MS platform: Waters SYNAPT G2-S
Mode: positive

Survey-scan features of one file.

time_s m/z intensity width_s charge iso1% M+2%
18 229.141 2.9e2 25 - - -
18 152.924 8.6e1 13 - - -
23 166.959 5.0e2 14 - - -
26 213.924 4.7e2 13 - - -
46 142.949 1.7e3 17 - - -
46 241.130 1.6e3 20 - - -
46 171.150 1.5e3 24 - - -
46 129.103 1.3e3 12 - - -
46 332.095 9.1e2 24 - - -
51 245.151 1.7e3 16 - - -
51 126.030 1.7e3 13 - - -
51 187.108 8.8e2 28 - - -
51 350.144 8.0e2 20 - - -
55 149.046 1.5e3 20 - - -
55 346.125 1.3e3 16 - - -
55 231.098 1.0e3 17 - - -
55 261.988 9.6e2 20 - - -
55 241.081 7.8e2 23 - - -
55 302.086 7.3e2 20 - - -
55 305.115 6.5e2 15 - - -
55 188.129 5.0e2 28 - - -
59 186.022 1.7e3 20 - - -
59 197.007 9.2e2 15 - - -
59 173.961 7.7e2 20 - - -
59 223.939 5.6e2 15 - - -
59 378.140 4.8e2 15 - - -
63 248.149 1.7e3 15 - - -
63 240.109 1.5e3 16 - - -
63 230.011 1.1e3 25 - - -
63 224.067 1.0e3 16 - - -
63 124.992 6.9e2 20 - - -
63 255.095 6.1e2 15 - - -
63 256.118 4.9e2 20 - - -
63 178.051 4.5e2 28 - - -
66 194.045 1.4e3 15 - - -
66 204.065 1.3e3 31 - - -
66 227.139 1.3e3 16 - - -
66 349.140 1.2e3 15 - - -
66 203.050 1.2e3 24 - - -
66 257.115 1.1e3 20 - - -
66 172.096 1.1e3 24 - - -
66 354.129 9.4e2 15 - - -
66 222.073 9.3e2 23 - - -
66 288.145 8.5e2 36 - - -
66 230.081 8.3e2 15 - - -
66 295.086 5.4e2 20 - - -
71 168.030 1.7e3 20 - - -
71 236.017 1.5e3 20 - - -
71 198.074 1.4e3 16 - - -
71 288.118 1.1e3 16 - - -
71 195.112 9.8e2 16 - - -
71 235.080 8.9e2 23 - - -
71 303.070 7.9e2 20 - - -
71 193.930 3.8e2 40 - - -
71 142.050 3.7e2 24 - - -
74 154.086 1.7e3 23 - - -
74 367.063 1.7e3 21 - - -
74 325.054 1.6e3 21 - - -
74 184.098 1.6e3 16 - - -
74 142.123 1.2e3 16 - - -
74 167.082 1.1e3 23 - - -
74 230.139 1.1e3 24 - - -
74 314.086 9.3e2 31 - - -
74 229.032 8.2e2 43 - - -
74 121.077 4.9e2 16 - - -
74 156.103 3.6e2 20 - - -
74 116.976 3.4e2 20 - - -
74 115.967 3.1e2 36 - - -
74 190.933 3.0e2 23 - - -
79 300.108 1.6e3 16 - - -
79 136.932 1.6e3 56 - - -
79 185.092 1.3e3 24 - - -
79 185.042 8.7e2 21 - - -
79 159.957 6.5e2 28 - - -
79 164.108 5.8e2 28 - - -
79 164.930 3.1e2 20 - - -
82 136.049 1.1e3 16 - - -
82 143.082 1.1e3 24 - - -
82 137.060 1.1e3 36 - - -
82 299.054 9.3e2 16 - - -
82 170.022 9.3e2 16 - - -
82 237.019 8.7e2 20 - - -
82 267.077 7.1e2 20 - - -
82 217.016 6.6e2 21 - - -
82 169.050 6.0e2 23 - - -
82 143.002 4.7e2 21 - - -
87 149.024 1.7e3 36 - - -
87 148.040 1.5e3 23 - - -
87 129.055 1.3e3 15 - - -
87 186.056 1.2e3 20 - - -
87 237.088 6.9e2 20 - - -
87 438.107 5.9e2 15 - - -
87 413.266 5.4e2 24 - - -
87 206.043 5.2e2 28 - - -
87 269.159 4.4e2 28 - - -
87 276.181 4.2e2 15 - - -
87 232.985 3.9e2 31 - - -
87 139.988 3.5e2 23 - - -
91 112.076 1.6e3 16 - - -
91 365.046 1.0e3 12 - - -
